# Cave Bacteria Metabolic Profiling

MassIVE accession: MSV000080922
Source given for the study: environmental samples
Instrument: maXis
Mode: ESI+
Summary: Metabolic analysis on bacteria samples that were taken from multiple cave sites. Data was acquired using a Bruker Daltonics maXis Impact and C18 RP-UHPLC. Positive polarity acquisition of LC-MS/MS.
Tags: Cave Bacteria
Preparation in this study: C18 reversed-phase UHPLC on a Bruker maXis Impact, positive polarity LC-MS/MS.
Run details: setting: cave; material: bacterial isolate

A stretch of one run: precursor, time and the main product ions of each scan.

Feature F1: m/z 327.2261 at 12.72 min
strong (>30%): 327.225
medium (5-30%): 194.869 210.879 215.888 216.891 217.886 230.860 235.889 243.884 325.211

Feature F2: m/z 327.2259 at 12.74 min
strong (>30%): 327.225
medium (5-30%): 115.960 116.973 126.968 202.860 210.882 215.886 233.899 243.879 325.205

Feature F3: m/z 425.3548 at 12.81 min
strong (>30%): 174.990 425.355
medium (5-30%): 95.084 141.848 153.018 170.991 173.010 189.006 190.997 203.943

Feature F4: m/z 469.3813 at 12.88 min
strong (>30%): 469.380
medium (5-30%): 174.994 185.008 211.110 223.064 327.214 383.231 401.141 466.532 467.513

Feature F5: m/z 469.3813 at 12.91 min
strong (>30%): 469.382
medium (5-30%): 90.981 105.073 166.040 169.007 187.007 259.093 341.170 389.373 466.531

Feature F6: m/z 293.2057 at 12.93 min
strong (>30%): 115.963 117.958
medium (5-30%): 88.114 111.042 119.957 133.973 149.994 207.163 231.962 291.257

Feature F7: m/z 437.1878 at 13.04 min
strong (>30%): 119.001 170.976 185.010 188.921 195.052 246.955 271.341 297.108 327.224 339.213

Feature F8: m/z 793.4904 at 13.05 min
strong (>30%): 195.001 603.530 793.488
medium (5-30%): 95.086 196.008 198.971 339.282 441.224 604.523 625.502

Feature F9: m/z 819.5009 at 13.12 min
strong (>30%): 198.974 373.227 819.510
medium (5-30%): 95.082 216.988 437.199 441.221 604.598 753.487 764.154

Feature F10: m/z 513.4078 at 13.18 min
strong (>30%): 283.259 513.404
medium (5-30%): 228.227 254.249 256.260 300.207 311.287 455.986 466.895 510.496

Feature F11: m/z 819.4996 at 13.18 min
strong (>30%): 198.971 515.265 819.503
medium (5-30%): 95.084 246.075 400.067 537.264 603.527 604.518 815.463

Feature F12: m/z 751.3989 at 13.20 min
strong (>30%): 709.374 710.373 711.369
medium (5-30%): 344.213 437.198 503.229 577.516 712.374 749.509
weak (<5%): 390.047

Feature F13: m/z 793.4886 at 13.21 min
strong (>30%): 195.002 198.972 603.525 755.347 793.487
medium (5-30%): 265.251 604.535 625.512 711.401 754.373

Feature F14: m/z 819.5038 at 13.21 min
strong (>30%): 198.971 819.498
medium (5-30%): 106.950 216.981 265.305 327.216 339.286 530.138 537.245 603.526

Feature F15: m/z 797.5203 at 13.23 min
strong (>30%): 195.001
medium (5-30%): 265.247 603.538 604.536 625.505 755.347 793.491 794.495 795.493 797.522

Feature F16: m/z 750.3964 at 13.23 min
strong (>30%): 709.370 710.376 711.369
medium (5-30%): 111.113 161.086 373.242 422.236 712.361 713.362
weak (<5%): 577.513

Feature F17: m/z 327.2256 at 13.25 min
strong (>30%): 327.226
medium (5-30%): 115.964 194.867 210.876 217.879 220.871 231.865 233.904 234.906 243.886

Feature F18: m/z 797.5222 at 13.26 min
strong (>30%): 195.000
medium (5-30%): 196.003 198.969 603.529 604.523 625.516 626.510 755.349 794.494 797.518

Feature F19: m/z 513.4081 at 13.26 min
strong (>30%): 513.407
medium (5-30%): 88.077 184.950 218.072 247.096 256.264 283.253 301.213 315.188 343.210

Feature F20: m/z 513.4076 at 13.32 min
strong (>30%): 513.406
medium (5-30%): 104.975 130.160 256.263 269.093 311.282 328.200 335.343 426.810 444.362

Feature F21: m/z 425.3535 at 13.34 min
strong (>30%): 425.354
medium (5-30%): 87.102 127.975 130.995 158.985 173.010 174.992 177.006 316.134 360.171

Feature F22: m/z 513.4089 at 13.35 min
strong (>30%): 513.404
medium (5-30%): 168.067 256.260 318.804 354.987 378.258 398.465 401.160 469.841 507.621

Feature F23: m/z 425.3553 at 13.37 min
strong (>30%): 425.351
medium (5-30%): 118.968 153.020 158.996 181.016 189.005 201.032 211.017 225.078 359.183

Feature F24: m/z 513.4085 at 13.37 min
strong (>30%): 513.411
medium (5-30%): 225.099 239.088 256.261 281.976 283.261 284.275 299.189 302.999 408.837

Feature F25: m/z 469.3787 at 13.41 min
strong (>30%): 469.379
medium (5-30%): 128.961 167.058 177.170 185.006 230.091 249.994 315.187 321.030 466.533

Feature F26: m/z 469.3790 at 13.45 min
strong (>30%): 469.380
medium (5-30%): 122.967 131.000 140.073 184.990 198.056 259.121 327.215 357.242 433.116

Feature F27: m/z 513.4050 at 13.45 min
strong (>30%): 513.406
medium (5-30%): 88.073 102.091 159.006 256.257 283.255 334.917 336.801 345.191 511.390

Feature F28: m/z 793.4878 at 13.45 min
strong (>30%): 195.000 198.972 603.527 793.484
medium (5-30%): 176.990 216.982 327.215 577.502 578.508 625.515

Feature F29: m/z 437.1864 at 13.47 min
strong (>30%): 437.186
medium (5-30%): 140.000 173.918 189.005 206.009 231.048 241.025 299.091 347.111 394.432

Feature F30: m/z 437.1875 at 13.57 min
strong (>30%): 437.182
medium (5-30%): 128.003 173.004 184.977 185.063 267.105 275.145 301.206 315.164 435.240
